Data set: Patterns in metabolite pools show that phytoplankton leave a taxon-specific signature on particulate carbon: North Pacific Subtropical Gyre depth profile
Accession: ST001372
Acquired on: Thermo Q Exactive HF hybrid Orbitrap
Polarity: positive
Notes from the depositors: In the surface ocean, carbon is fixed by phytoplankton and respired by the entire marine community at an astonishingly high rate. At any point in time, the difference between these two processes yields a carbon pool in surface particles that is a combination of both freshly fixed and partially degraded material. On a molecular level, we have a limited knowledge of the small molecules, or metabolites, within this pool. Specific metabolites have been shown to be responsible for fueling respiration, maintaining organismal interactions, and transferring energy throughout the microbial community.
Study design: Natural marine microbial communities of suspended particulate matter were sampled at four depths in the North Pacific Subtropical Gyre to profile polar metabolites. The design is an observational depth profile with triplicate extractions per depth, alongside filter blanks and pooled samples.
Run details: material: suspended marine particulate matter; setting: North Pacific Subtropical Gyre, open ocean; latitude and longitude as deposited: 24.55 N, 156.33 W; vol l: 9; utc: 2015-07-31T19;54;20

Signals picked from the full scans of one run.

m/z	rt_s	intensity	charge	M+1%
363.437	36	4.2e5	-	-
424.897	36	4.1e5	-	-
303.076	36	3.9e5	-	-
327.976	37	6.4e5	-	-
231.993	37	6.3e5	-	-
359.411	37	6.1e5	-	-
373.916	37	6.0e5	-	-
374.914	37	5.7e5	-	-
223.006	37	5.5e5	-	-
137.038	37	5.4e5	-	-
334.442	37	5.3e5	-	-
149.478	37	5.2e5	-	-
372.425	37	4.6e5	-	-
191.521	37	6.6e5	-	-
251.490	37	5.3e5	-	-
384.917	37	3.8e5	-	-
406.899	38	5.4e5	-	-
510.859	38	5.4e5	-	-
369.903	38	2.2e5	-	-
413.267	38	1.8e5	-	-
270.985	38	5.1e5	-	-
306.852	38	4.2e5	-	-
251.940	38	3.3e5	-	-
228.924	38	1.4e5	-	-
428.700	43	6.5e5	-	-
217.894	43	5.7e5	-	-
275.853	43	5.6e5	-	-
354.738	43	2.7e5	-	-
426.763	43	6.7e5	-	-
420.728	43	6.5e5	-	-
260.815	43	6.4e5	-	-
386.761	43	6.3e5	-	-
186.897	43	6.3e5	-	-
556.644	43	6.3e5	-	-
246.852	43	6.1e5	-	-
270.798	43	6.0e5	-	-
502.679	43	6.0e5	-	-
225.926	43	6.0e5	-	-
142.901	43	6.0e5	-	-
496.688	43	5.9e5	-	-
227.923	43	5.7e5	-	-
215.897	43	5.3e5	-	-
444.720	43	5.3e5	-	-
124.898	43	5.1e5	-	-
544.678	43	5.1e5	-	-
98.919	43	5.1e5	-	-
616.600	43	5.1e5	-	-
169.965	43	4.7e5	-	-
484.722	43	4.7e5	-	-
478.687	43	4.6e5	-	-
285.882	43	4.5e5	-	-
283.885	43	4.5e5	-	-
398.741	43	4.4e5	-	-
126.896	43	4.3e5	-	-
200.962	43	3.9e5	-	-
340.783	43	3.7e5	-	-
444.738	43	3.7e5	-	-
432.755	43	3.4e5	-	-
290.848	43	3.4e5	-	-
490.713	43	3.4e5	-	-
233.872	43	3.0e5	-	-
348.807	43	2.9e5	-	-
185.978	43	2.8e5	-	-
288.851	43	2.5e5	-	-
346.810	43	2.4e5	-	-
406.766	43	2.0e5	-	-
194.060	44	6.5e5	-	-
382.828	44	6.5e5	-	-
326.824	44	6.4e5	-	-
222.868	44	6.3e5	-	-
328.821	44	5.8e5	-	-
298.880	44	5.7e5	-	-
182.079	44	5.4e5	-	-
200.877	44	5.3e5	-	-
578.698	44	5.2e5	-	-
270.862	44	4.9e5	-	-
271.919	44	4.8e5	-	-
566.733	44	4.7e5	-	-
562.739	44	4.5e5	-	-
300.877	44	4.5e5	-	-
282.824	44	4.4e5	-	-
644.689	44	4.3e5	-	-
224.865	44	4.2e5	-	-
273.916	44	4.1e5	-	-
386.779	44	3.8e5	-	-
252.046	44	3.8e5	-	-
280.827	44	3.5e5	-	-
241.904	44	3.4e5	-	-
358.836	44	3.3e5	-	-
173.079	44	3.3e5	-	-
356.839	44	3.2e5	-	-
416.794	44	3.2e5	-	-
454.766	44	3.2e5	-	-
202.874	44	3.2e5	-	-
426.823	44	3.2e5	-	-
350.811	44	3.1e5	-	-
424.826	44	2.7e5	-	-
180.575	44	2.6e5	-	-
484.782	44	2.4e5	-	-
224.972	44	2.3e5	-	-
185.942	44	2.2e5	-	-
252.067	44	2.0e5	-	-
572.767	44	6.3e5	-	-
594.762	44	5.9e5	-	-
450.815	44	5.5e5	-	-
324.869	44	5.4e5	-	-
508.774	44	5.4e5	-	-
310.906	44	5.3e5	-	-
654.718	44	5.2e5	-	-
392.856	44	5.2e5	-	-
632.723	44	5.1e5	-	-
366.868	44	5.1e5	-	-
283.945	44	4.8e5	-	-
394.811	44	4.8e5	-	-
642.752	44	4.6e5	-	-
472.810	44	4.6e5	-	-
368.865	44	4.5e5	-	-
278.876	44	4.2e5	-	-
234.894	44	4.0e5	-	-
662.750	44	4.0e5	-	-
518.803	44	4.0e5	-	-
157.170	44	3.9e5	-	-
640.755	44	3.9e5	-	-
396.808	44	3.8e5	-	-
700.710	44	3.6e5	-	-
598.756	44	3.6e5	-	-
193.131	44	3.4e5	-	-
365.106	44	3.3e5	-	-
358.843	44	3.2e5	-	-
212.903	44	2.9e5	-	-
143.013	44	2.0e5	-	-
404.840	44	6.7e5	-	-
584.793	44	6.7e5	-	-
137.063	44	6.6e5	-	-
604.791	44	6.3e5	-	-
280.891	44	6.2e5	-	-
582.796	44	6.2e5	-	-
526.835	44	5.5e5	-	-
277.111	44	5.4e5	-	-
376.896	44	5.3e5	-	-
414.869	44	5.3e5	-	-
664.746	44	5.3e5	-	-
606.788	44	5.0e5	-	-
392.874	44	5.0e5	-	-
592.825	44	5.0e5	-	-
534.866	44	4.6e5	-	-
297.926	44	4.5e5	-	-
242.926	44	4.4e5	-	-
406.837	44	4.2e5	-	-
346.863	44	4.2e5	-	-
266.016	44	4.2e5	-	-
468.876	44	4.2e5	-	-
165.064	44	4.1e5	-	-
434.855	44	3.7e5	-	-
594.822	44	3.4e5	-	-
130.134	44	3.3e5	-	-
378.894	44	3.3e5	-	-
450.833	44	3.3e5	-	-
444.884	44	3.2e5	-	-
464.795	44	3.1e5	-	-
710.739	44	3.0e5	-	-
462.798	44	3.0e5	-	-
193.065	44	2.9e5	-	-
414.851	44	2.8e5	-	-
198.110	44	2.8e5	-	-
502.843	44	2.7e5	-	-
157.084	44	2.3e5	-	-
494.810	44	2.3e5	-	-
239.162	44	2.3e5	-	-
201.074	44	2.1e5	-	-
200.987	45	5.0e5	-	-
334.915	45	4.5e5	-	-
307.954	45	4.0e5	-	-
356.910	45	3.5e5	-	-
257.977	45	3.2e5	-	-
386.925	45	3.2e5	-	-
460.861	45	3.1e5	-	-
102.971	45	3.1e5	-	-
436.852	45	3.0e5	-	-
169.030	45	2.7e5	-	-
299.923	45	2.3e5	-	-
171.063	45	2.2e5	-	-
121.069	45	5.7e5	-	-
165.058	45	5.1e5	-	-
239.967	45	3.3e5	-	-
99.532	45	3.2e5	-	-
171.006	45	2.8e5	-	-
232.908	45	2.4e5	-	-
197.041	45	2.0e5	-	-
102.533	45	2.0e5	-	-
126.137	45	6.4e5	-	-
149.063	45	6.0e5	-	-
116.002	45	5.9e5	-	-
267.013	45	5.3e5	-	-
252.144	45	4.7e5	-	-
134.081	45	4.4e5	-	-
168.100	45	4.2e5	-	-
177.064	45	3.6e5	-	-
323.091	45	3.2e5	-	-
290.867	45	3.0e5	-	-
